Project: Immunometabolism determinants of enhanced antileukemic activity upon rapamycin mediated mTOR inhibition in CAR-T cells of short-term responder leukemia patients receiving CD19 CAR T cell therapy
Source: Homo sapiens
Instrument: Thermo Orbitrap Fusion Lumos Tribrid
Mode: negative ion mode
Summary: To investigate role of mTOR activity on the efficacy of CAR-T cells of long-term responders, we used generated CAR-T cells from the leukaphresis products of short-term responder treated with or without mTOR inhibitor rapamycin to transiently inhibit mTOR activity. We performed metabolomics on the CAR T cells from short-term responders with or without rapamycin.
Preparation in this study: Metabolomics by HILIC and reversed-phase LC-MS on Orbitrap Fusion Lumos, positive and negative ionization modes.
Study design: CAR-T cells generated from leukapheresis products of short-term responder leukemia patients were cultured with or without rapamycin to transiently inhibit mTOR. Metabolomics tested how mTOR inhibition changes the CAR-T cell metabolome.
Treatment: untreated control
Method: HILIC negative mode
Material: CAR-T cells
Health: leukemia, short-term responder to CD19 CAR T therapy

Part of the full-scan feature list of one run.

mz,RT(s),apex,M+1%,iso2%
346.0559,5,5.0e4,-,-
244.9653,5,4.4e4,-,-
216.8537,6,2.4e5,-,-
181.9473,6,1.6e5,-,-
238.9129,6,6.8e4,-,-
162.9138,6,4.4e4,-,-
72.9931,6,3.6e5,-,-
236.9713,6,2.7e5,-,-
88.0040,6,1.4e5,-,-
111.0201,6,1.0e5,-,-
314.9281,6,8.8e4,-,-
210.9314,6,7.4e4,-,-
112.9824,6,6.7e4,-,-
164.0213,6,6.5e4,-,-
407.1884,6,4.3e4,-,-
238.9689,6,4.2e4,-,-
117.0193,7,1.5e5,-,-
231.9785,7,1.5e5,-,-
92.9749,7,1.4e5,-,-
240.9696,7,1.1e5,-,-
94.9720,7,6.7e4,-,-
235.9736,7,6.4e4,-,-
242.9664,7,6.2e4,-,-
303.9524,7,6.1e4,-,-
116.0354,7,4.7e4,-,-
160.9355,8,2.6e5,-,-
122.0328,8,1.2e5,-,-
116.9334,8,1.8e5,-,-
299.0062,8,1.2e5,-,-
158.9466,8,8.0e4,-,-
219.9775,8,6.1e4,-,-
138.9707,8,4.2e4,-,-
196.8949,9,1.3e5,-,-
135.0451,9,9.7e4,-,-
217.9605,9,7.6e4,-,-
124.0016,9,6.9e4,-,-
121.0295,9,5.6e5,-,-
201.0255,9,2.1e5,-,-
232.9755,9,2.1e5,-,-
254.9610,9,1.1e5,-,-
268.9421,9,1.0e5,-,-
117.9326,9,5.8e4,-,-
114.9204,9,5.2e4,-,-
215.9600,9,5.2e4,-,-
213.0381,9,4.7e4,-,-
243.9312,10,1.7e5,-,-
265.9289,10,8.8e4,-,-
88.9881,10,8.8e4,-,-
111.0088,10,6.8e4,-,-
202.0263,10,5.9e4,-,-
235.9794,10,5.1e4,-,-
109.0408,10,4.8e4,-,-
192.9586,10,4.7e4,-,-
204.9039,10,4.4e4,-,-
113.9943,11,1.9e5,-,-
245.9438,11,8.5e4,-,-
99.0088,12,1.2e5,-,-
198.9834,12,5.1e4,-,-
144.0455,13,5.0e4,-,-
161.9356,13,4.9e4,-,-
112.9898,13,1.1e5,-,-
112.9897,14,9.3e4,-,-
113.0244,14,8.8e4,-,-
153.0306,14,4.8e4,-,-
128.9830,14,4.5e4,-,-
375.1791,14,1.7e5,-,-
156.0014,14,1.1e5,-,-
120.0568,14,6.6e4,-,-
115.0401,15,3.8e5,-,-
114.9206,15,6.7e4,-,-
158.9466,16,6.0e4,-,-
160.9075,17,9.8e4,-,-
98.0248,17,1.8e5,-,-
213.0557,17,7.2e4,-,-
114.9205,19,7.4e4,-,-
121.0139,19,4.7e4,-,-
113.9943,20,2.0e5,-,-
158.9466,20,7.6e4,-,-
376.1825,20,4.4e4,-,-
113.9943,23,1.8e5,-,-
83.0251,23,1.1e5,-,-
129.0557,23,4.2e5,-,-
114.9205,24,5.3e4,-,-
217.1082,24,4.6e4,-,-
278.1847,25,4.5e4,-,-
112.9892,26,1.5e5,-,-
221.8006,26,4.2e4,-,-
182.9968,26,4.2e4,-,-
113.9942,27,1.7e5,-,-
130.9573,27,8.5e4,-,-
112.0405,27,6.0e4,-,-
112.0041,28,7.6e4,-,-
161.0456,28,4.4e4,-,-
156.9985,28,8.7e4,-,-
133.0143,28,5.2e4,-,-
351.1347,29,7.6e4,-,-
114.9204,29,6.7e4,-,-
288.0096,29,8.5e4,-,-
145.0870,29,4.6e4,-,-
114.9204,31,6.1e4,-,-
137.0357,31,7.2e4,-,-
234.9211,31,5.1e4,-,-
116.9344,32,1.2e5,-,-
141.8947,32,9.4e4,-,-
116.9368,32,5.4e4,-,-
264.9508,32,5.3e4,-,-
181.0255,32,4.4e4,-,-
113.9943,33,1.8e5,-,-
116.9248,33,1.3e5,-,-
112.9823,33,1.1e5,-,-
89.0214,33,1.1e5,-,-
325.1664,33,4.4e4,-,-
160.9115,33,8.7e4,-,-
180.0416,33,5.5e4,-,-
232.9247,34,2.7e5,-,-
287.9698,34,6.4e4,-,-
114.9205,34,5.8e4,-,-
339.3269,34,4.7e4,-,-
292.9459,34,4.5e4,-,-
305.9868,35,5.3e4,-,-
291.9699,35,5.2e4,-,-
173.9575,35,4.9e4,-,-
158.9422,36,8.3e4,-,-
264.9402,36,6.8e4,-,-
97.0408,36,4.5e4,-,-
263.9498,36,4.3e5,-,-
256.9611,37,1.4e5,-,-
232.9753,37,4.6e4,-,-
113.9943,37,1.7e5,-,-
179.0714,37,7.9e4,-,-
94.9950,37,4.6e4,-,-
155.0463,37,4.5e4,-,-
215.1651,37,4.2e4,-,-
173.0819,38,5.5e4,-,-
296.9815,40,7.1e4,-,-
271.1188,40,4.9e4,-,-
204.9731,40,4.7e4,-,-
90.0278,40,4.7e4,-,-
287.9794,41,2.8e5,-,-
292.8915,41,5.1e4,-,-
298.2469,41,4.9e4,-,-
172.0979,41,4.4e4,-,-
113.9890,42,2.8e5,-,-
116.9236,42,9.1e4,-,-
263.9400,42,4.1e5,-,-
288.0239,42,6.7e4,-,-
221.8005,42,5.7e4,-,-
126.9050,42,4.3e4,-,-
265.9469,44,1.5e5,-,-
114.9206,44,7.2e4,-,-
288.0096,44,9.2e4,-,-
173.1183,44,5.4e4,-,-
196.9944,45,1.8e5,-,-
136.9912,45,1.1e5,-,-
115.0260,45,6.3e4,-,-
452.4113,45,4.2e4,-,-
180.9568,45,2.0e5,-,-
113.9943,45,1.9e5,-,-
158.9313,45,7.5e4,-,-
242.1035,45,4.4e4,-,-
233.9243,45,4.3e4,-,-
105.9605,47,2.7e5,-,-
182.9967,47,5.0e4,-,-
112.9895,49,1.5e5,-,-
98.9491,49,6.0e4,-,-
112.9923,49,5.5e4,-,-
111.0452,49,4.7e4,-,-
114.9204,49,4.3e4,-,-
328.1684,49,6.4e4,-,-
311.2230,49,4.6e4,-,-
356.1716,50,1.0e5,-,-
136.9670,50,5.2e4,-,-
341.2698,50,4.9e4,-,-
243.1796,50,4.4e4,-,-
489.2776,50,8.3e4,-,-
317.1395,50,4.3e4,-,-
441.2036,51,1.1e5,-,-
327.1638,51,9.3e4,-,-
341.1793,51,8.7e4,-,-
80.9652,51,7.5e4,-,-
151.0401,51,6.5e4,-,-
346.2601,51,5.8e4,-,-
142.9441,51,4.7e4,-,-
310.9021,51,4.4e4,-,-
249.0229,52,5.3e4,-,-
158.9468,52,9.0e4,-,-
258.8643,52,8.3e4,-,-
292.9459,52,4.8e4,-,-
410.1623,52,4.5e4,-,-
173.0042,53,1.1e5,-,-
242.9947,53,7.2e4,-,-
485.0003,53,5.7e4,-,-
188.9864,53,4.4e4,-,-
117.9325,53,4.3e4,-,-
112.9824,53,1.0e5,-,-
213.1133,53,4.5e4,-,-
453.1990,54,8.4e4,-,-
298.1296,55,3.3e5,18,-
285.8880,55,2.0e5,22,-
349.2418,55,1.8e5,-,-
329.1525,55,7.6e4,-,-
221.0308,55,6.9e4,-,-
321.2105,55,5.4e5,19,-
421.2269,55,2.7e5,22,-
288.9764,55,6.1e4,-,-
97.9313,55,5.3e4,-,-
162.9824,55,4.6e4,-,-
307.1949,56,1.1e5,-,-
130.9442,56,5.9e4,-,-
405.2681,56,4.9e4,-,-
279.1635,56,4.5e5,14,-
337.2055,56,2.6e5,-,-
323.1897,56,1.9e5,-,-
172.9914,56,1.8e5,-,-
295.1747,56,1.1e5,-,-
290.9688,57,3.4e5,-,-
347.1510,57,6.2e4,-,-
244.9760,57,4.6e4,-,-
288.0287,57,4.3e4,-,-
90.0278,57,4.3e4,-,-
139.8970,57,2.1e5,-,-
381.2315,57,1.2e5,-,-
112.9810,57,9.0e4,-,-
463.2894,57,6.3e4,-,-
79.9574,57,5.1e4,-,-
113.9943,58,1.6e5,-,-
158.9477,58,7.1e4,-,-
116.0100,58,5.8e4,-,-
353.2003,59,2.7e5,-,-
183.0046,59,1.0e5,-,-
367.2156,59,8.4e4,-,-
208.9842,59,4.7e4,-,-
75.9622,59,3.9e5,-,-
150.0092,59,3.2e5,-,-
703.5525,59,1.4e5,50,-
785.0257,59,1.0e5,-,-
474.9645,59,1.0e5,-,-
206.1550,59,1.0e5,-,-
201.0769,59,7.2e4,-,-
120.0166,59,7.1e4,-,-
246.9843,59,5.6e4,-,-
425.2578,59,5.4e4,-,-
96.0092,59,5.4e4,-,-
120.0203,59,5.0e4,-,-
409.3113,60,3.7e5,29,-
77.3690,60,3.6e5,-,-
167.0201,60,2.9e5,-,-
112.9882,60,2.4e5,-,-
76.9700,60,1.8e5,-,-
91.9572,60,1.7e5,-,-
92.9650,60,1.4e5,-,-
292.1917,60,1.3e5,-,-
77.3705,60,1.2e5,-,-
92.0255,60,9.5e4,-,-
94.0010,60,9.0e4,-,-
201.0257,60,4.9e4,-,-
288.0094,60,1.6e5,-,-
288.0185,60,1.3e5,-,-
173.8278,60,6.5e4,-,-
207.1390,60,6.2e4,-,-
185.9624,60,6.0e4,-,-
222.0772,60,5.8e4,-,-
681.2967,61,1.6e5,48,-
114.0197,61,1.5e5,-,-
397.2262,61,1.3e5,-,-
465.2884,61,1.3e5,-,-
239.0238,61,1.2e5,-,-
215.0147,61,1.0e5,-,-
227.0045,61,1.0e5,-,-
271.9630,61,1.0e5,-,-
209.0306,61,7.6e4,-,-
521.0829,61,6.2e4,-,-
187.1340,61,4.8e4,-,-
243.9678,61,4.7e4,-,-
225.0620,62,2.8e5,-,-
341.9660,62,2.8e5,-,-
270.0255,62,1.2e5,-,-
459.3271,62,8.8e4,-,-
432.9538,62,8.6e4,-,-
288.0241,62,7.1e4,-,-
202.9575,62,5.5e4,-,-
353.2158,62,2.3e5,-,-
134.8947,62,2.0e5,-,-
194.9059,62,1.6e5,-,-
443.2476,62,1.6e5,-,-
445.1789,62,1.3e5,-,-
147.9466,62,8.6e4,-,-
226.0073,62,8.4e4,-,-
387.0974,62,7.5e4,-,-
100.0041,62,7.0e4,-,-
279.1269,62,6.3e4,-,-
94.9807,63,5.2e5,-,-
655.4219,63,5.1e5,41,-
711.3074,63,2.7e5,37,-
637.1746,63,2.7e5,35,-
651.2862,63,1.8e5,-,-
441.2524,63,1.5e5,-,-
727.3016,63,1.2e5,-,-
129.0306,63,1.0e5,-,-
323.9612,63,9.9e4,-,-
100.9259,63,9.8e4,-,-
623.5739,63,9.4e4,-,-
257.1759,63,7.3e4,-,-
75.9904,63,6.8e4,-,-
375.0249,63,6.5e4,-,-
267.0546,63,6.2e4,-,-
183.0119,63,5.2e5,-,-
191.0198,63,5.1e5,-,-
671.4172,63,4.1e5,43,-
447.1344,63,4.0e5,-,-
447.3846,63,3.8e5,-,-
687.4114,63,3.4e5,43,-
417.2114,63,3.3e5,-,-
92.0217,63,2.6e5,-,-
646.6145,63,2.5e5,-,-
416.0223,63,2.4e5,-,-
249.1497,63,2.3e5,-,-
315.0578,63,2.2e5,-,-
357.0140,63,2.0e5,-,-
704.6198,63,1.7e5,51,-
433.0663,63,1.6e5,-,-
171.0775,63,1.5e5,-,-
427.1893,63,1.5e5,-,-
724.3390,63,1.4e5,-,-
291.9886,63,1.3e5,-,-
282.9952,63,1.3e5,-,-
282.0983,63,1.3e5,-,-
387.0608,63,1.3e5,-,-
277.1444,63,1.3e5,-,-
290.1761,63,1.3e5,-,-
407.1878,63,1.2e5,-,-
369.0510,64,3.7e5,-,-
653.1697,64,2.7e5,-,-
211.1339,64,2.7e5,-,-
393.1719,64,2.0e5,-,-
337.1847,64,1.9e5,-,-
343.1706,64,1.8e5,-,-
265.0749,64,1.7e5,-,-
283.1013,64,1.4e5,-,-
267.0905,64,1.4e5,-,-
182.9550,64,8.1e4,-,-
223.7983,64,6.9e4,-,-
174.9543,64,6.8e4,-,-
110.0248,64,6.5e4,-,-
501.4164,64,5.5e5,43,-
487.4005,64,2.1e5,-,-
243.0532,64,2.0e5,-,-
310.2025,64,1.8e5,-,-
579.5111,64,1.4e5,-,-
272.1197,64,1.2e5,-,-
449.4363,64,1.1e5,-,-
431.0328,64,9.7e4,-,-
313.2384,64,7.5e4,-,-
395.2440,65,5.3e5,23,-
388.1555,65,4.9e5,30,-
421.4053,65,4.3e5,29,-
359.0477,65,4.1e5,-,-
381.3738,65,3.0e5,-,-
323.1687,65,3.0e5,-,-
283.1106,65,2.9e5,-,-
423.4208,65,2.1e5,-,-
301.1662,65,2.0e5,-,-
283.1374,65,1.9e5,-,-
453.2527,65,1.6e5,-,-
293.1397,65,1.3e5,-,-
568.4941,65,1.1e5,-,-
353.1794,65,1.1e5,-,-
420.2960,65,1.1e5,-,-
114.9899,65,7.5e4,-,-
263.1655,65,7.3e4,-,-
353.3426,66,4.6e5,-,-
543.2963,66,4.3e5,41,-
126.9050,66,4.2e5,-,-
339.1635,66,3.4e5,-,-
391.3585,66,3.2e5,-,-
431.3379,66,2.4e5,-,-
379.3581,66,2.2e5,-,-
405.2679,66,1.9e5,-,-
275.1654,66,1.5e5,-,-
389.3418,66,1.4e5,-,-
411.2393,66,1.3e5,-,-
227.0925,66,1.0e5,-,-
363.3271,66,5.1e5,-,-
319.2304,66,3.7e5,-,-
325.3113,66,3.7e5,34,-
325.1480,66,3.1e5,-,-
361.3114,66,2.6e5,-,-
219.1027,66,2.4e5,-,-
478.3023,66,2.3e5,-,-
415.3070,66,2.3e5,-,-
359.2957,66,1.6e5,-,-
357.2798,66,1.5e5,-,-
97.0659,66,1.5e5,-,-
225.1496,66,1.4e5,-,-
477.2896,66,1.4e5,-,-
207.1390,66,1.2e5,-,-
255.0697,66,1.2e5,-,-
241.1082,66,1.1e5,-,-
333.2800,67,5.4e5,-,-
241.9962,67,4.2e5,26,-
